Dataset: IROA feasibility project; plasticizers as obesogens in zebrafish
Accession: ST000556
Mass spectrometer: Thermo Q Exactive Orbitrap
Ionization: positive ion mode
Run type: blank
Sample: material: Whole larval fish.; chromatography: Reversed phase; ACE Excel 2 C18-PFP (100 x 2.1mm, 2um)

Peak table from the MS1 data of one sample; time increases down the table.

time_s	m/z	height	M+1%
36	184.945	4.1e4	-
36	97.526	3.8e4	-
36	131.481	3.6e4	-
36	129.019	3.1e5	-
36	162.007	2.9e5	-
36	105.963	2.1e5	-
36	102.535	1.4e5	-
36	185.023	1.4e5	-
36	88.521	1.3e5	-
36	195.968	1.3e5	-
36	199.927	1.2e5	-
36	119.001	1.2e5	-
36	108.536	1.2e5	-
36	70.514	1.0e5	-
36	102.518	8.2e4	14
36	96.526	7.0e4	-
36	231.970	6.7e4	-
36	173.030	6.3e4	-
36	180.950	6.1e4	-
36	108.926	5.9e4	-
36	141.921	5.8e4	-
36	80.016	5.7e4	-
36	114.497	5.3e4	-
36	134.992	5.2e4	-
36	136.931	5.0e4	-
36	88.953	4.0e4	-
36	79.520	3.2e5	-
36	97.029	2.2e5	-
36	146.029	2.1e5	16
36	144.992	1.9e5	15
36	111.009	1.9e5	-
36	118.984	1.7e5	-
36	177.957	1.5e5	-
36	97.991	1.2e5	-
36	197.926	1.1e5	-
36	120.981	1.1e5	-
36	169.045	1.0e5	-
36	104.008	9.5e4	-
36	147.989	9.1e4	-
36	105.003	8.3e4	12
36	154.497	7.2e4	-
36	94.521	7.1e4	-
36	196.927	7.0e4	-
36	154.941	5.9e4	-
36	93.024	5.9e4	-
36	106.539	5.4e4	-
36	203.034	5.2e4	-
36	126.997	4.8e4	-
36	72.009	4.6e4	-
36	146.974	4.5e4	-
36	281.906	4.5e4	-
36	182.902	3.8e4	-
37	83.037	2.0e5	-
37	100.029	2.0e5	-
37	97.534	1.5e5	-
37	90.020	1.3e5	-
37	107.960	1.3e5	-
37	142.989	1.3e5	-
37	156.014	9.0e4	-
37	91.542	8.2e4	-
37	99.003	8.1e4	-
37	79.516	6.5e4	-
37	195.926	5.6e4	-
37	104.030	4.9e4	-
37	155.980	4.8e4	-
37	210.986	4.5e4	-
37	273.955	4.1e4	-
37	174.024	4.1e4	-
37	139.497	4.1e4	-
37	187.987	1.4e5	-
37	169.975	1.4e5	-
37	211.002	9.6e4	-
37	151.994	8.6e4	-
37	279.910	8.1e4	-
37	256.894	5.3e4	-
37	133.983	4.3e4	-
37	84.081	3.6e4	-
37	214.917	1.7e5	-
37	232.928	1.3e5	-
37	255.944	6.8e4	-
37	132.489	3.7e4	-
37	282.905	1.4e5	-
37	120.966	5.5e4	-
37	133.097	4.8e4	-
38	350.891	1.3e5	-
38	142.948	1.2e5	-
38	418.879	8.3e4	-
38	124.037	7.7e4	-
38	486.868	5.8e4	-
38	128.974	4.3e4	-
38	312.888	2.3e5	-
38	134.966	2.0e5	-
38	224.955	1.9e5	-
38	204.957	1.8e5	-
38	168.966	1.7e5	-
38	272.944	1.7e5	-
38	244.901	1.5e5	-
38	198.957	1.3e5	-
38	314.885	1.2e5	-
38	164.929	1.1e5	-
38	340.930	9.0e4	-
38	246.897	7.8e4	-
38	316.885	7.4e4	-
38	408.920	7.0e4	-
38	304.893	6.9e4	-
38	236.907	6.7e4	-
38	96.042	6.3e4	-
38	248.896	6.0e4	-
38	450.860	5.4e4	-
38	232.916	4.7e4	-
38	452.860	3.9e4	-
38	476.906	3.6e4	-
38	560.872	2.5e5	-
38	628.860	2.5e5	-
38	764.835	1.7e5	-
38	665.857	1.1e5	-
38	597.872	9.7e4	-
38	448.861	9.6e4	-
38	900.804	6.7e4	-
38	304.941	6.1e4	-
38	332.935	5.9e4	-
38	126.027	5.5e4	-
38	563.876	5.1e4	-
38	382.873	5.0e4	-
38	306.936	4.4e4	-
38	700.849	3.8e4	-
38	440.868	3.8e4	-
38	156.948	3.5e5	-
38	696.846	1.9e5	-
38	832.818	1.2e5	-
38	699.856	1.1e5	-
38	631.869	9.5e4	-
38	801.837	9.4e4	-
38	380.874	7.5e4	-
38	428.896	6.7e4	-
38	540.888	6.3e4	-
38	608.872	5.8e4	-
38	835.830	4.7e4	-
38	869.827	4.6e4	-
38	903.811	4.5e4	-
38	904.817	4.4e4	-
38	968.790	4.3e4	-
38	164.920	2.1e5	-
38	118.972	2.0e5	-
38	292.921	1.3e5	-
38	472.900	5.6e4	-
38	504.858	4.5e4	-
38	564.869	3.9e4	-
39	224.936	1.8e5	-
39	232.908	1.1e5	-
39	733.851	8.0e4	-
39	368.882	7.0e4	-
39	242.925	5.9e4	-
39	632.860	4.7e4	-
39	496.883	4.2e4	-
39	708.818	3.9e4	-
39	703.364	2.5e5	-
39	635.379	2.2e5	-
39	737.360	2.1e5	-
39	805.348	2.1e5	-
39	601.382	1.8e5	45
39	873.332	1.6e5	53
39	839.338	1.4e5	-
39	929.487	1.4e5	-
39	952.149	1.3e5	-
39	975.315	1.2e5	113
39	300.895	1.2e5	-
39	532.893	1.2e5	-
39	941.318	1.1e5	64
39	907.326	1.0e5	139
39	360.910	9.3e4	-
39	997.470	8.6e4	-
39	884.164	7.7e4	-
39	436.869	6.7e4	-
39	128.953	4.7e4	-
39	940.820	3.5e5	20
39	669.368	2.3e5	46
39	771.352	1.8e5	-
39	121.037	9.4e4	-
39	567.389	8.4e4	-
39	767.844	8.1e4	-
39	226.595	6.2e4	-
39	240.967	5.7e4	-
39	272.956	4.9e4	-
39	675.962	4.6e4	-
39	663.851	3.5e5	-
39	254.946	1.2e5	-
39	969.792	6.1e4	-
39	561.875	2.0e5	-
39	193.131	1.2e5	-
39	110.021	8.0e4	-
40	105.042	3.1e5	-
40	278.893	8.8e4	-
40	414.850	3.3e5	-
40	724.698	3.0e5	-
40	666.739	2.7e5	-
40	540.798	2.3e5	-
40	608.784	2.2e5	-
40	125.032	8.2e4	-
40	111.016	6.3e4	-
40	598.755	3.3e5	-
40	656.714	3.3e5	-
40	714.673	3.0e5	-
40	652.719	2.5e5	-
40	772.629	2.5e5	-
40	780.657	2.5e5	-
40	782.657	2.3e5	-
40	710.678	1.9e5	-
40	716.667	1.4e5	-
40	590.723	1.3e5	-
40	406.818	1.0e5	-
40	220.924	1.0e5	-
40	413.264	8.7e4	-
40	760.602	2.4e5	-
40	770.629	2.3e5	-
40	522.732	2.2e5	-
40	706.640	2.0e5	-
40	642.690	2.0e5	-
40	830.587	1.8e5	-
40	888.548	1.6e5	-
40	828.593	1.5e5	-
40	177.061	1.5e5	-
40	464.775	1.4e5	-
40	832.587	1.3e5	-
40	610.695	1.1e5	-
40	946.503	8.7e4	-
40	674.664	8.5e4	-
40	146.165	8.0e4	-
40	727.601	5.2e4	-
40	752.569	3.4e5	26
40	396.789	3.3e5	-
40	208.083	3.1e5	-
40	762.605	2.9e5	-
40	750.577	2.8e5	-
40	580.690	2.6e5	-
40	638.649	2.5e5	-
40	820.562	2.4e5	-
40	632.664	2.3e5	-
40	764.597	1.8e5	-
40	818.565	1.8e5	-
40	808.536	1.7e5	-
40	880.512	1.5e5	-
40	700.651	1.4e5	-
40	936.475	1.3e5	-
40	605.679	1.3e5	-
40	878.519	1.3e5	-
40	665.630	1.2e5	-
40	728.608	1.2e5	-
40	689.601	1.1e5	-
40	996.425	8.8e4	-
40	723.588	8.5e4	-
40	824.553	8.4e4	-
40	786.563	8.3e4	-
40	639.669	8.2e4	-
40	940.468	7.7e4	-
40	629.639	7.6e4	-
40	456.744	6.9e4	-
41	696.610	2.5e5	-
41	868.486	1.4e5	-
41	814.525	1.4e5	-
41	693.612	1.2e5	-
41	938.476	9.8e4	-
41	514.703	9.0e4	-
41	724.587	9.0e4	-
41	338.829	8.5e4	-
41	208.811	4.2e4	-
41	686.579	3.4e5	-
41	810.531	2.7e5	24
41	446.714	2.1e5	-
41	121.974	1.9e5	-
41	746.541	1.8e5	-
41	870.489	1.8e5	-
41	688.576	1.7e5	-
41	388.756	1.4e5	-
41	690.615	1.4e5	-
41	572.659	1.4e5	-
41	916.422	1.2e5	-
41	718.576	1.2e5	-
41	986.404	1.1e5	-
41	670.562	1.1e5	-
41	713.561	9.9e4	-
41	685.582	9.9e4	-
41	714.562	9.1e4	73
41	930.441	8.8e4	-
41	709.543	8.6e4	-
41	805.511	8.1e4	-
41	872.486	8.0e4	-
41	707.549	5.3e4	-
41	270.844	3.0e5	-
41	740.546	2.9e5	-
41	678.545	2.3e5	-
41	798.506	2.1e5	-
41	622.636	1.8e5	-
41	860.455	1.8e5	40
41	612.603	1.6e5	-
41	976.377	1.3e5	-
41	630.620	1.3e5	-
41	928.442	1.2e5	-
41	621.610	1.2e5	-
41	926.446	1.2e5	-
41	978.371	1.1e5	-
41	680.590	9.6e4	-
41	864.463	8.4e4	-
41	990.395	6.0e4	-
41	672.560	3.0e5	-
41	562.634	2.7e5	-
41	504.674	2.6e5	-
41	620.587	2.5e5	-
41	611.583	1.6e5	-
41	918.414	1.2e5	-
41	78.031	6.6e4	-
41	123.971	6.5e4	-
41	564.631	6.3e4	-
41	730.519	2.5e5	-
41	736.507	2.3e5	-
41	641.561	1.4e5	-
41	910.380	1.3e5	-
41	738.501	7.2e4	-
41	124.036	4.3e4	-
42	602.573	3.5e5	-
42	720.489	3.4e5	-
42	896.361	3.2e5	-
42	320.770	3.1e5	-
42	902.358	2.6e5	-
42	670.517	2.5e5	-
42	954.315	2.2e5	-
42	554.601	2.2e5	-
42	496.641	1.5e5	-
42	262.811	1.3e5	-
42	776.452	1.3e5	-
42	894.366	1.2e5	-
42	718.495	9.7e4	-
42	156.948	8.1e4	-
42	808.424	5.5e4	-
42	96.922	5.3e4	-
42	214.906	4.4e4	-
42	900.357	3.1e5	-
42	612.558	2.9e5	-
42	728.476	2.6e5	-
42	634.552	2.5e5	-
42	811.420	2.5e5	-
42	960.311	2.5e5	-
42	812.419	2.3e5	-
42	813.418	2.2e5	59
42	810.424	2.1e5	-
42	660.530	1.8e5	-
42	633.553	1.2e5	-
42	840.401	8.7e4	-
42	838.404	5.3e4	-
42	869.378	4.5e4	-
42	842.390	4.4e4	-
42	113.107	9.7e4	-
42	128.032	4.3e4	-
42	106.050	3.7e4	-
42	156.076	2.1e5	-
43	204.135	6.7e4	-
43	178.009	4.3e4	-
43	122.081	3.6e4	-
43	156.026	8.5e4	-
43	134.045	2.0e5	5
43	88.039	4.7e4	-
44	119.081	2.1e5	-
44	74.060	1.3e5	-
44	120.065	9.6e4	-
44	90.526	4.0e4	-
44	94.005	3.9e4	-
45	203.052	1.5e5	9
45	134.966	5.4e4	-
45	120.077	3.2e5	4
45	121.072	2.7e5	-
45	160.929	7.1e4	-
45	191.926	4.4e4	-
46	79.018	2.8e5	-
46	148.061	1.7e5	6
46	132.889	1.4e5	-
46	173.916	1.2e5	-
46	190.848	1.1e5	-
46	192.845	9.5e4	-
46	134.886	8.5e4	-
46	175.913	7.8e4	-
46	142.948	7.1e4	-
46	183.945	6.3e4	-
46	144.915	4.9e4	-
46	128.932	4.3e4	-
46	250.804	4.3e4	-
46	150.900	3.7e4	-
46	142.918	1.2e5	-
46	133.927	5.7e4	-
46	151.937	4.5e4	-
46	130.050	3.9e4	-
46	166.053	4.5e4	-
46	132.984	4.4e4	-
46	115.037	2.5e5	-
46	131.930	2.0e5	-
46	176.103	1.8e5	5
46	149.940	1.4e5	-
46	115.957	6.6e4	-
46	159.076	4.3e4	-
46	365.105	4.3e4	-
46	93.055	4.3e4	-
